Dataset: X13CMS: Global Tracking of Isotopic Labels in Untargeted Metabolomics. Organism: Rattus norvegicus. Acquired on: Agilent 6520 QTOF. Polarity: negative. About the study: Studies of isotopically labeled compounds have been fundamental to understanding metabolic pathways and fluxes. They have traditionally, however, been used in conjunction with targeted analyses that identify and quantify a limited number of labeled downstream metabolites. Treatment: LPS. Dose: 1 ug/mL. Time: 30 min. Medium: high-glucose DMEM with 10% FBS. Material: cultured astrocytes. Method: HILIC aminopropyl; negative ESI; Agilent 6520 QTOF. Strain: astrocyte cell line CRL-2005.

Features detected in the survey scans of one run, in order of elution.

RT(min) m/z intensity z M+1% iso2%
24.72 314.116 3.9e3 - - -
24.72 305.083 2.9e3 - - -
24.73 542.995 2.6e3 - - -
24.73 459.958 2.6e3 - - -
24.75 393.004 4.4e3 - - -
24.75 377.964 2.8e3 - - -
24.77 377.031 5.1e3 - - -
24.77 475.007 4.7e3 - - -
24.77 264.002 3.6e3 - - -
24.77 407.954 2.9e3 - - -
24.77 476.974 2.8e3 - - -
24.77 544.025 2.7e3 - - -
24.77 258.075 2.5e3 - - -
24.78 308.013 7.9e3 - - -
24.78 340.104 7.3e3 - - -
24.78 228.005 6.3e3 - - -
24.78 130.086 3.9e3 - - -
24.78 317.013 3.3e3 - - -
24.78 459.034 3.3e3 - - -
24.78 473.977 3.2e3 - - -
24.78 361.058 2.9e3 - - -
24.80 405.989 6.2e3 - - -
24.80 144.065 4.0e3 - - -
24.80 308.094 3.1e3 - - -
24.80 321.054 2.5e3 - - -
24.81 445.019 3.2e3 - - -
24.81 558.970 2.7e3 - - -
24.81 490.981 2.5e3 - - -
24.83 391.975 5.4e3 - - -
24.83 224.021 4.9e3 - - -
24.83 247.993 3.4e3 - - -
24.83 487.993 3.3e3 - - -
24.84 292.039 5.9e3 - - -
24.84 376.000 3.9e3 - - -
24.84 407.959 2.7e3 - - -
24.86 227.013 5.2e3 - - -
24.86 323.987 4.6e3 - - -
24.86 503.975 2.6e3 - - -
24.88 197.022 4.9e3 - - -
24.88 390.015 4.6e3 - - -
24.88 132.946 2.7e3 - - -
24.89 489.956 3.2e3 - - -
24.89 309.975 2.8e3 - - -
24.89 445.015 2.4e3 - - -
24.89 339.120 2.4e3 - - -
24.91 421.963 3.4e3 - - -
24.91 240.951 2.6e3 - - -
24.98 322.956 5.3e3 - - -
25.00 224.978 5.5e3 - - -
25.02 291.005 2.5e3 - - -
25.05 503.966 2.7e3 - - -
25.05 394.095 2.4e3 - - -
25.08 312.094 9.8e3 - - -
25.08 404.958 3.3e3 - - -
25.11 209.003 5.0e3 - - -
25.11 185.077 4.3e3 - - -
25.11 420.939 2.9e3 - - -
25.14 296.120 1.2e4 - - -
25.14 254.965 5.9e3 - - -
25.14 306.979 5.0e3 - - -
25.16 257.084 6.6e3 - - -
25.19 157.993 9.0e3 - - -
25.19 116.972 4.7e3 - - -
25.19 227.196 2.9e3 - - -
25.22 295.087 3.3e3 - - -
25.22 325.147 2.8e3 - - -
25.25 214.086 3.0e3 - - -
25.25 219.029 2.7e3 - - -
25.27 352.943 3.9e3 - - -
25.28 409.040 3.4e3 - - -
25.28 155.059 2.4e3 - - -
25.30 245.068 5.0e3 - - -
25.33 505.053 4.2e3 - - -
25.33 227.193 3.2e3 - - -
25.34 257.092 6.5e3 - - -
25.34 295.088 3.3e3 - - -
25.34 491.038 2.5e3 - - -
25.34 291.005 2.4e3 - - -
25.36 341.050 4.5e3 - - -
25.36 434.946 4.1e3 - - -
25.36 311.061 3.6e3 - - -
25.38 241.084 7.3e3 - - -
25.38 521.027 3.1e3 - - -
25.38 439.024 3.0e3 - - -
25.39 143.020 7.2e3 - - -
25.39 331.177 4.1e3 - - -
25.39 393.062 3.5e3 - - -
25.39 509.136 2.6e3 - - -
25.41 329.156 1.2e4 - - -
25.41 325.153 3.8e3 - - -
25.41 273.085 2.9e3 - - -
25.42 325.075 9.5e3 - - -
25.42 295.093 3.3e3 - - -
25.42 493.162 2.5e3 - - -
25.45 336.969 8.5e3 - - -
25.45 309.102 7.8e3 - - -
25.45 146.045 6.8e3 - - -
25.47 294.960 3.0e3 - - -
25.48 371.181 7.3e3 - - -
25.48 418.971 5.0e3 1 16 -
